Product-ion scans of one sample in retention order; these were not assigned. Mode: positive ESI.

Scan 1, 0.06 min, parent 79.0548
strong (>30%): 79.055
medium (5-30%): 53.039 77.039 51.024
weak (<5%): 71.246

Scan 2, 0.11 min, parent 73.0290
strong (>30%): 55.055 73.029
medium (5-30%): 53.039 55.019
weak (<5%): 58.042

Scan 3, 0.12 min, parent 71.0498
strong (>30%): 71.050
medium (5-30%): 53.039
weak (<5%): 50.614 53.003

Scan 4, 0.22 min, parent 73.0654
strong (>30%): 55.935 71.030 55.055
medium (5-30%): 73.065 56.050

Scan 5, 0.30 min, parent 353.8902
strong (>30%): 169.986
medium (5-30%): 176.041 80.948 134.019 160.035 285.902 180.004 176.029 296.069 90.977
weak (<5%): 120.004 234.054 227.945 295.932 62.982

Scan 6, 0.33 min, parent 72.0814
strong (>30%): 55.055 72.081
medium (5-30%): 57.058 56.050
weak (<5%): 53.039

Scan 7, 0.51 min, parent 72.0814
strong (>30%): 72.081 55.055
medium (5-30%): 57.058 56.050
weak (<5%): 53.039 55.019

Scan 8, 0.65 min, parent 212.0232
strong (>30%): 189.007 170.996 207.018
medium (5-30%): 56.966 142.982 188.925 193.930 116.966 127.007 170.914 145.017
weak (<5%): 194.079 166.085 212.023 84.081 110.976

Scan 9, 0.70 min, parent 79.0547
strong (>30%): 56.966 79.055
medium (5-30%): 63.999 67.510 76.516 70.006 53.039 61.011
weak (<5%): 58.505 77.039

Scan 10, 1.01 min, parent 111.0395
strong (>30%): 88.005 97.010
weak (<5%): 106.015 83.061 56.966 55.055 77.013 87.005 57.936 78.999

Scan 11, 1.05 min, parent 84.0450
strong (>30%): 84.045
medium (5-30%): 56.050

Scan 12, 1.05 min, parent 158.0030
strong (>30%): 125.003 106.992 97.008
medium (5-30%): 78.998
weak (<5%): 112.076 111.969 158.003 130.008 148.019

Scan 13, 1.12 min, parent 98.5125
strong (>30%): 87.005 56.966
medium (5-30%): 77.999 72.938 96.010 90.948 70.066
weak (<5%): 71.050

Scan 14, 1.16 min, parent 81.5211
strong (>30%): 56.966
medium (5-30%): 79.055
weak (<5%): 79.018 53.039

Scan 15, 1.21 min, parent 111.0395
strong (>30%): 88.005 97.010
weak (<5%): 77.013 83.061 106.015 56.966 57.936 87.005 78.999 94.029

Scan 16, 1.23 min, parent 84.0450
strong (>30%): 84.045
medium (5-30%): 56.050

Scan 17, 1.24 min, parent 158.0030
strong (>30%): 125.003 97.008 106.992
medium (5-30%): 78.998
weak (<5%): 111.969 112.076 158.003 130.008 141.970 60.987

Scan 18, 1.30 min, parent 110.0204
strong (>30%): 87.005
medium (5-30%): 96.010 77.999
weak (<5%): 82.066 72.938

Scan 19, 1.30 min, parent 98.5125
strong (>30%): 87.005 56.966
medium (5-30%): 77.999 72.938 96.010 70.066 90.948
weak (<5%): 71.050 56.050

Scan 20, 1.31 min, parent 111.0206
strong (>30%): 88.005 97.010
weak (<5%): 77.013 83.061 106.015 56.966 78.999 87.005 55.055

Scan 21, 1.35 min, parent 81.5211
strong (>30%): 56.966
medium (5-30%): 79.055
weak (<5%): 79.018 53.039

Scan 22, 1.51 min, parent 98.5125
strong (>30%): 87.005 56.966
medium (5-30%): 77.999 72.938 96.010 90.948 70.066
weak (<5%): 71.050 71.061 55.935

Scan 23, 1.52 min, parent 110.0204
strong (>30%): 87.005
medium (5-30%): 96.010 77.999
weak (<5%): 72.938 82.066 90.948

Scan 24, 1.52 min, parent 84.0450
strong (>30%): 84.045
medium (5-30%): 56.050

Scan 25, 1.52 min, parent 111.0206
strong (>30%): 88.005 97.010
weak (<5%): 83.061 106.015 78.999 77.013 56.966 87.004 94.029

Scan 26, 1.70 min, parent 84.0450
strong (>30%): 84.045
medium (5-30%): 56.050
weak (<5%): 72.029

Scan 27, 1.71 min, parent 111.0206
strong (>30%): 88.005 97.010
weak (<5%): 77.014 83.061 56.966 78.999 87.005 106.015

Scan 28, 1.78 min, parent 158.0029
strong (>30%): 125.003 97.008 106.992
medium (5-30%): 78.998
weak (<5%): 112.076 111.968 130.008 148.019 141.969

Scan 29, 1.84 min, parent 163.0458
strong (>30%): 139.982 116.966 80.946
medium (5-30%): 140.030 98.956 163.047 84.960

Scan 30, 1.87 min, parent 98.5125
strong (>30%): 87.005 56.966
medium (5-30%): 77.999 72.938 96.010 90.948 70.066
weak (<5%): 71.050

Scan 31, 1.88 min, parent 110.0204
strong (>30%): 87.005
medium (5-30%): 96.010 77.999
weak (<5%): 72.938 82.066

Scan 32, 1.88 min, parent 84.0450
strong (>30%): 84.045
medium (5-30%): 56.050
weak (<5%): 72.029

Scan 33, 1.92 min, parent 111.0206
strong (>30%): 88.005 97.010
weak (<5%): 83.061 56.966 106.015 77.013 55.055 78.999

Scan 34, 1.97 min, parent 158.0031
strong (>30%): 125.003 97.008 106.992
medium (5-30%): 78.998
weak (<5%): 112.076 111.969 158.003 75.936 60.987 116.961 130.008

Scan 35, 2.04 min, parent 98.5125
strong (>30%): 87.005 56.966
medium (5-30%): 77.999 72.938 96.010 90.948 70.066
weak (<5%): 71.050 71.061 56.050

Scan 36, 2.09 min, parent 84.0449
strong (>30%): 84.045
medium (5-30%): 56.050
weak (<5%): 72.028

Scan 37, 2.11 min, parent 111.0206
strong (>30%): 88.005 97.010
weak (<5%): 77.013 56.966 83.061 79.000 106.015 87.004

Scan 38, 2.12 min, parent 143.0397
strong (>30%): 120.024 97.008
medium (5-30%): 78.998 102.013 69.034 60.987 138.034 125.023
weak (<5%): 118.967 72.081 97.029 98.060 97.077 55.055

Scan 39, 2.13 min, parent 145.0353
strong (>30%): 122.019
medium (5-30%): 99.044 97.008 84.960 78.998
weak (<5%): 121.966 71.050 104.009 145.035 60.987 127.039

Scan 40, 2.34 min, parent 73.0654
strong (>30%): 73.065
medium (5-30%): 55.055
weak (<5%): 53.003 56.058 56.050 57.034

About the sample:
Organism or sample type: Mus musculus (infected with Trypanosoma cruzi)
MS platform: Q Exactive
Sample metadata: extract: methanol (100%); treatment: benznidazole; latitude and longitude as deposited: 35.19 N, 97.44 W; method: polar C18, positive mode, Q Exactive; material: blood plasma; health: acute Chagas disease
Data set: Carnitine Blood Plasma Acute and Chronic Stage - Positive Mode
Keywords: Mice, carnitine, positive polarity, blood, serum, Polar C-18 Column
